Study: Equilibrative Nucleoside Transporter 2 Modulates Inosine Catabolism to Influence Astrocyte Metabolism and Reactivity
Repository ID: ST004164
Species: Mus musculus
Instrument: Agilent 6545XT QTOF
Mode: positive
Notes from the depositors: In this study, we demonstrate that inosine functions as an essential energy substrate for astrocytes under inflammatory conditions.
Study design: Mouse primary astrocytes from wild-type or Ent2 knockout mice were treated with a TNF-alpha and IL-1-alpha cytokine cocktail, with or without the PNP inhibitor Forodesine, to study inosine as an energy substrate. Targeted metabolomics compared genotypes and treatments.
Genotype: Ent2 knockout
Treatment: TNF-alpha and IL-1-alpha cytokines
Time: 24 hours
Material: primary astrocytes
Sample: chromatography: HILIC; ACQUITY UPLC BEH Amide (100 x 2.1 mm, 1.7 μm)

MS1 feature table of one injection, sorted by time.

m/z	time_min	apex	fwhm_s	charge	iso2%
180.978	0.09	3.4e2	9	-	-
237.195	0.16	4.4e2	42	-	-
153.091	0.16	3.0e2	3	-	-
77.038	0.17	3.8e2	3	-	-
74.096	0.18	3.5e2	14	-	-
195.122	0.20	3.0e2	8	-	-
91.054	0.21	4.1e2	25	-	-
109.101	0.22	3.5e2	35	-	-
153.138	0.25	3.0e2	8	-	-
393.286	0.26	4.3e2	18	-	-
84.996	0.27	3.0e2	8	-	-
195.138	0.27	2.9e2	3	-	-
83.998	0.27	2.8e2	6	-	-
124.076	0.28	4.7e2	12	-	-
70.065	0.28	3.5e2	8	-	-
109.064	0.29	3.4e2	4	-	-
143.117	0.29	2.7e2	4	-	-
288.288	0.34	3.0e2	8	-	-
290.883	0.35	2.9e2	10	-	-
55.054	0.36	2.6e2	4	-	-
127.074	0.38	2.7e2	6	-	-
83.998	0.41	2.8e2	3	-	-
290.882	0.42	3.7e2	6	-	-
122.096	0.43	3.6e2	16	-	-
93.070	0.46	3.7e2	27	-	-
70.065	0.47	2.5e2	6	-	-
195.138	0.48	2.8e2	4	-	-
391.283	0.51	2.9e2	7	-	-
139.095	0.51	3.5e2	4	-	-
247.003	0.52	4.3e2	42	-	-
393.285	0.52	3.0e2	5	-	-
124.076	0.54	3.9e2	2	-	-
169.085	0.56	3.9e2	13	-	-
109.064	0.56	3.0e2	4	-	-
183.102	0.57	3.0e2	8	-	-
117.110	0.57	3.0e2	2	-	-
153.138	0.60	3.1e2	5	-	-
70.065	0.60	3.1e2	7	-	-
157.086	0.60	2.8e2	2	-	-
399.346	0.60	3.7e2	12	-	-
139.075	0.62	3.9e2	41	-	-
78.956	0.63	2.9e2	3	-	-
112.095	0.64	3.6e2	23	-	-
139.094	0.65	2.6e2	5	-	-
153.091	0.65	3.2e2	6	-	-
97.065	0.70	7.9e2	27	-	-
85.910	0.72	4.6e2	11	-	-
169.086	0.72	3.5e2	10	-	-
70.065	0.73	3.9e2	6	-	-
234.917	0.75	4.1e2	40	-	-
124.086	0.76	3.5e2	10	-	-
180.978	0.78	3.2e2	19	-	-
117.110	0.78	2.9e2	11	-	-
153.138	0.79	2.6e2	6	-	-
183.101	0.80	2.9e2	3	-	-
125.071	0.80	4.0e2	29	-	-
74.096	0.80	3.7e2	7	-	-
752.404	0.81	7.3e2	2	-	-
137.097	0.81	3.5e2	6	-	-
414.214	0.82	1.5e3	2	-	-
502.315	0.82	1.2e3	2	-	-
167.054	0.82	1.2e3	3	-	-
281.050	0.82	1.2e3	2	-	-
207.032	0.82	1.1e3	3	-	-
445.118	0.82	1.1e3	3	-	-
149.045	0.82	1.1e3	3	-	-
686.356	0.82	1.0e3	2	-	-
313.273	0.82	1.0e3	2	-	-
480.156	0.82	9.5e2	2	-	-
485.289	0.82	9.1e2	2	-	-
389.110	0.82	8.1e2	3	-	-
628.192	0.82	5.7e2	2	-	-
121.101	0.82	4.3e2	30	-	-
77.038	0.82	4.0e2	38	-	-
149.023	0.82	3.7e2	35	-	-
79.054	0.82	3.6e2	3	-	-
109.101	0.82	2.9e2	2	-	-
355.283	0.83	5.9e2	2	-	-
355.069	0.83	5.2e2	2	-	-
91.054	0.84	1.2e3	3	-	-
113.060	0.84	7.1e2	3	-	-
392.253	0.84	5.5e2	2	-	-
295.117	0.84	4.9e2	3	-	-
316.321	0.84	4.0e2	2	-	-
137.013	0.85	1.6e3	18	-	-
251.999	0.85	1.1e3	11	-	-
372.976	0.85	6.5e2	9	-	-
107.086	0.85	6.0e2	4	-	-
606.941	0.85	5.5e2	8	-	-
485.963	0.85	1.2e3	9	-	-
719.928	0.85	9.0e2	8	-	-
604.943	0.85	8.6e2	8	-	-
959.884	0.85	4.8e2	10	-	-
842.901	0.85	3.9e2	6	-	-
387.192	0.86	9.0e2	4	-	-
838.908	0.86	7.5e2	8	-	-
955.890	0.87	7.9e2	7	-	-
489.958	0.87	6.1e2	11	-	-
1072.872	0.87	5.3e2	9	-	-
836.909	0.87	3.2e2	5	-	-
957.887	0.88	7.7e2	9	-	-
1074.870	0.88	6.6e2	7	-	-
602.946	0.88	5.8e2	8	-	-
142.035	0.90	9.0e2	4	-	-
725.920	0.90	7.0e2	7	-	-
840.905	0.90	6.8e2	7	-	-
1076.866	0.90	5.3e2	8	-	-
1193.848	0.90	2.8e2	5	-	-
253.996	0.91	6.1e2	9	-	-
122.096	0.91	2.8e2	16	-	-
103.075	0.92	7.5e2	3	-	-
59.049	0.93	1.6e3	4	-	-
432.279	0.93	1.5e3	2	-	-
388.253	0.93	1.5e3	3	-	-
476.305	0.93	9.3e2	2	-	-
520.331	0.93	8.4e2	2	-	-
245.136	0.93	8.1e2	2	-	-
289.162	0.93	8.0e2	2	-	-
502.291	0.93	6.8e2	2	-	-
218.210	0.93	6.7e2	2	-	-
87.044	0.93	5.4e2	18	-	-
323.171	0.93	5.4e2	3	-	-
344.227	0.94	8.2e2	6	-	-
327.200	0.94	6.8e2	3	-	-
172.133	0.94	5.7e2	8	-	-
349.182	0.94	4.8e2	3	-	-
398.240	0.94	4.6e2	3	-	-
126.021	0.94	3.6e2	2	-	-
143.018	0.95	9.1e2	4	-	-
101.008	0.95	7.5e2	5	-	-
434.311	0.95	6.5e2	9	-	-
163.959	0.95	6.0e2	9	-	-
84.996	0.95	3.6e2	3	-	-
158.996	0.95	4.2e2	5	-	-
179.937	0.95	4.1e2	4	-	-
83.998	0.95	4.1e2	5	-	-
305.157	0.96	7.2e2	7	-	-
165.956	0.96	2.7e2	2	-	-
194.117	0.97	1.2e3	10	-	-
726.881	0.97	5.2e2	19	-	-
375.934	0.97	4.1e2	20	-	-
138.910	0.97	4.0e2	5	-	-
728.878	0.97	3.9e2	18	-	-
99.971	0.97	3.4e2	4	-	-
141.110	0.98	8.0e2	5	-	-
300.201	0.98	4.3e2	6	-	-
144.015	0.98	4.0e2	3	-	-
146.165	0.99	8.5e2	8	-	-
255.003	1.00	3.5e2	4	-	-
215.223	1.00	1.3e3	8	-	-
72.081	1.00	4.4e2	14	-	-
89.108	1.00	3.1e2	6	-	-
74.096	1.00	3.1e2	4	-	-
203.222	1.01	1.0e3	4	-	-
158.165	1.01	5.1e2	8	-	-
155.946	1.01	3.3e2	5	-	-
129.138	1.02	7.4e2	7	-	-
127.123	1.02	3.4e2	6	-	-
492.915	1.02	2.5e2	6	-	-
473.264	1.03	1.2e3	9	1	-
261.035	1.03	4.2e2	12	-	-
222.112	1.05	4.6e2	13	-	-
725.919	1.07	3.2e2	4	-	-
159.059	1.08	3.4e2	5	-	-
476.305	1.09	3.3e2	2	-	-
261.130	1.10	1.2e3	11	-	-
202.179	1.10	6.6e2	5	-	-
300.201	1.10	5.7e2	3	-	-
152.107	1.10	3.8e2	3	-	-
118.979	1.10	3.4e2	3	-	-
141.065	1.10	2.8e2	4	-	-
133.086	1.10	1.4e3	5	-	-
108.044	1.10	1.2e3	5	-	-
140.082	1.10	5.2e2	3	-	-
82.029	1.10	4.6e2	3	-	-
257.971	1.11	1.2e3	4	-	-
130.159	1.11	8.1e2	4	-	-
177.112	1.11	5.7e2	10	-	-
110.047	1.11	5.4e2	3	-	-
255.003	1.11	4.7e2	3	-	-
189.999	1.11	2.8e2	3	-	-
366.000	1.12	1.3e3	3	-	-
286.997	1.12	7.6e2	4	-	-
402.070	1.12	5.6e2	2	-	-
226.180	1.12	5.4e2	3	-	-
174.076	1.12	3.6e2	4	-	-
314.062	1.12	2.7e2	2	-	-
386.083	1.13	9.8e2	5	-	-
175.052	1.13	3.5e2	3	-	-
227.223	1.14	1.5e3	6	-	-
255.181	1.14	5.8e2	4	-	-
105.953	1.15	4.9e2	16	-	-
223.976	1.17	5.0e2	11	-	-
399.346	1.18	5.8e2	7	-	-
281.136	1.18	3.1e2	5	-	-
425.361	1.19	3.6e2	10	-	-
149.023	1.20	6.1e2	23	-	-
137.096	1.20	6.0e2	3	-	-
228.195	1.20	5.6e2	10	-	-
427.376	1.20	5.1e2	26	-	-
391.283	1.20	3.8e2	8	-	-
373.936	1.20	3.7e2	18	-	-
253.179	1.20	2.9e2	3	-	-
127.112	1.20	3.7e2	2	-	-
172.133	1.20	2.8e2	3	-	-
151.112	1.21	4.2e2	2	-	-
391.908	1.21	2.5e2	3	-	-
167.107	1.22	1.1e3	9	-	-
84.003	1.22	7.2e2	6	-	-
139.972	1.22	6.2e2	11	-	-
183.102	1.22	5.1e2	25	-	-
227.126	1.22	3.0e2	6	-	-
155.945	1.23	1.2e3	8	-	-
95.086	1.23	1.1e3	10	-	-
157.943	1.23	4.2e2	5	-	-
105.070	1.23	2.9e2	5	-	-
389.911	1.23	2.9e2	2	-	-
197.118	1.23	2.7e2	3	-	-
251.999	1.23	2.6e2	3	-	-
135.104	1.24	5.7e2	3	-	-
179.106	1.24	4.1e2	5	-	-
203.976	1.24	4.1e2	5	-	-
149.096	1.24	3.2e2	5	-	-
109.101	1.25	1.1e3	11	-	-
178.158	1.25	1.0e3	5	-	-
317.173	1.25	7.4e2	4	-	-
118.013	1.25	6.8e2	6	-	-
226.158	1.25	6.7e2	5	-	-
88.112	1.25	6.3e2	4	-	-
55.054	1.25	5.8e2	21	-	-
93.070	1.25	5.1e2	26	-	-
55.989	1.25	5.1e2	6	-	-
100.952	1.25	4.8e2	7	-	-
135.117	1.25	4.0e2	5	-	-
277.180	1.25	3.9e2	3	-	-
152.107	1.25	1.6e3	4	-	-
148.111	1.25	1.4e3	4	-	-
81.070	1.25	1.2e3	6	-	-
121.101	1.25	1.1e3	8	-	-
79.054	1.25	1.1e3	5	-	-
99.044	1.25	1.1e3	12	-	-
102.128	1.25	1.1e3	5	-	-
176.875	1.25	7.3e2	5	-	-
101.040	1.25	4.9e2	4	-	-
178.873	1.25	3.7e2	4	-	-
83.085	1.25	3.2e2	7	-	-
193.122	1.25	3.2e2	6	-	-
295.151	1.25	3.2e2	2	-	-
184.132	1.25	2.9e2	3	-	-
206.154	1.25	2.8e2	3	-	-
154.123	1.26	1.2e3	4	-	-
372.139	1.26	1.1e3	4	-	-
134.096	1.26	9.8e2	4	-	-
101.060	1.26	9.4e2	21	-	-
159.059	1.26	8.3e2	5	-	-
169.086	1.26	7.5e2	16	-	-
461.042	1.26	7.4e2	4	-	-
107.085	1.26	6.1e2	9	-	-
124.111	1.26	5.6e2	4	-	-
390.918	1.26	5.1e2	3	-	-
374.944	1.26	5.1e2	3	-	-
155.108	1.26	4.6e2	5	-	-
239.127	1.26	4.5e2	5	-	-
248.051	1.26	4.5e2	3	-	-
213.147	1.26	4.1e2	5	-	-
161.106	1.26	4.0e2	3	-	-
211.133	1.26	3.8e2	12	-	-
139.051	1.26	3.2e2	8	-	-
74.096	1.27	1.5e3	5	-	-
77.038	1.27	1.4e3	5	-	-
162.127	1.27	1.4e3	5	-	-
107.072	1.27	1.4e3	5	-	-
120.081	1.27	1.2e3	4	-	-
106.065	1.27	1.2e3	5	-	-
128.106	1.27	1.1e3	3	-	-
235.019	1.27	1.0e3	6	-	-
212.143	1.27	9.8e2	4	-	-
141.065	1.27	9.6e2	4	-	-
288.288	1.27	9.1e2	8	-	-
139.075	1.27	9.0e2	6	-	-
153.091	1.27	5.7e2	8	-	-
94.065	1.27	5.4e2	4	-	-
329.156	1.27	5.2e2	5	-	-
191.154	1.27	4.9e2	2	-	-
165.146	1.27	4.8e2	4	-	-
270.978	1.27	4.5e2	3	-	-
180.138	1.27	3.9e2	4	-	-
205.133	1.27	3.8e2	4	-	-
165.091	1.27	3.8e2	6	-	-
147.090	1.27	3.5e2	3	-	-
240.196	1.27	3.4e2	3	-	-
222.149	1.27	3.2e2	4	-	-
168.103	1.27	3.2e2	4	-	-
237.195	1.28	1.3e3	5	-	-
198.149	1.28	1.1e3	3	-	-
113.060	1.28	1.0e3	14	-	-
170.117	1.28	8.5e2	5	-	-
182.153	1.28	5.8e2	4	-	-
168.137	1.28	4.6e2	3	-	-
166.122	1.28	4.6e2	3	-	-
180.101	1.28	3.9e2	5	-	-
236.165	1.28	3.4e2	3	-	-
249.134	1.29	1.5e3	2	1	-
189.999	1.29	1.4e3	2	-	-
87.045	1.29	9.6e2	3	-	-
102.091	1.29	9.5e2	5	-	-
141.090	1.29	8.2e2	7	-	-
458.133	1.29	7.8e2	3	-	-
112.076	1.29	6.3e2	8	-	-
109.076	1.29	6.2e2	21	-	-
181.123	1.29	5.5e2	10	-	-
131.070	1.29	5.1e2	6	-	-
291.144	1.29	4.8e2	5	-	-
164.106	1.29	3.7e2	4	-	-
154.086	1.29	2.8e2	3	-	-
309.156	1.30	1.5e3	2	-	-
472.274	1.30	1.4e3	1	-	-
496.338	1.30	1.3e3	2	-	-
159.082	1.30	1.3e3	2	-	-
153.138	1.30	1.3e3	2	-	-
524.273	1.30	1.3e3	2	-	-
172.144	1.30	1.3e3	2	-	-
148.042	1.30	1.2e3	2	-	-
255.954	1.30	1.2e3	2	-	-
74.060	1.30	1.2e3	2	-	-
285.228	1.30	1.2e3	1	-	-
461.131	1.30	1.1e3	2	-	-
289.012	1.30	1.1e3	2	-	-
283.949	1.30	1.0e3	3	-	-
299.985	1.30	9.8e2	3	-	-
96.045	1.30	9.5e2	4	-	-
480.307	1.30	8.7e2	2	-	-
428.248	1.30	8.6e2	1	-	-
237.134	1.30	7.8e2	2	-	-
113.108	1.30	7.7e2	2	-	-
171.988	1.30	7.5e2	2	-	-
310.221	1.30	7.2e2	2	-	-
171.149	1.30	7.2e2	2	-	-
226.928	1.30	6.7e2	2	-	-
169.133	1.30	6.7e2	3	-	-
272.975	1.30	6.1e2	3	-	-
93.044	1.30	5.1e2	4	-	-
129.066	1.30	4.4e2	2	-	-
318.299	1.30	3.4e2	3	-	-
114.055	1.30	1.5e3	3	-	-
115.056	1.30	1.5e3	2	-	-
98.060	1.30	1.4e3	3	-	-
163.042	1.30	1.3e3	2	-	-
109.064	1.30	1.2e3	9	-	-
102.011	1.30	1.2e3	2	-	-
168.065	1.30	1.1e3	2	-	-
54.034	1.30	1.0e3	3	-	-
459.026	1.30	6.6e2	2	-	-
329.127	1.30	6.3e2	2	-	-
152.102	1.30	6.2e2	2	-	-
53.039	1.30	5.7e2	2	-	-
56.049	1.30	4.5e2	2	-	-
118.024	1.31	1.1e3	2	-	-
90.011	1.31	1.1e3	2	-	-
145.032	1.31	8.7e2	2	-	-
182.190	1.31	8.5e2	3	-	-
453.342	1.31	6.2e2	2	-	-
444.117	1.31	4.9e2	2	-	-
79.021	1.32	4.5e2	2	-	-
285.097	1.33	7.9e2	5	-	-
199.053	1.33	6.9e2	2	-	-
267.145	1.34	1.0e3	4	-	-
153.091	1.34	4.5e2	8	-	-
167.116	1.35	9.8e2	3	-	-
316.284	1.35	5.0e2	2	-	-
184.144	1.35	4.0e2	5	-	-
200.139	1.35	7.4e2	5	-	-
161.093	1.35	4.4e2	8	-	-
247.112	1.35	3.3e2	5	-	-
201.102	1.36	1.0e3	13	-	-
115.076	1.36	6.4e2	12	-	-
105.953	1.36	3.7e2	7	-	-
606.367	1.37	1.2e3	5	2	-
628.379	1.37	1.2e3	4	2	-
146.081	1.37	1.1e3	6	-	-
128.070	1.37	1.1e3	11	-	-
584.355	1.37	1.1e3	4	2	-
562.342	1.37	9.0e2	4	2	-
672.406	1.37	8.7e2	5	2	-
114.091	1.37	7.7e2	7	-	-
694.419	1.37	6.6e2	4	2	-
540.327	1.37	6.2e2	4	2	-
518.316	1.37	5.6e2	5	-	-
209.154	1.37	4.3e2	2	-	-
738.444	1.37	3.4e2	2	-	-
259.074	1.37	3.3e2	2	-	-
198.185	1.38	1.1e3	3	-	-
208.169	1.38	6.2e2	3	-	-
716.432	1.38	5.7e2	4	2	-
399.346	1.38	5.5e2	12	-	-
269.158	1.38	4.2e2	4	-	-
83.085	1.38	3.7e2	4	-	-
650.393	1.39	8.9e2	5	2	-
227.164	1.39	8.5e2	3	-	-
223.976	1.39	5.1e2	10	-	-
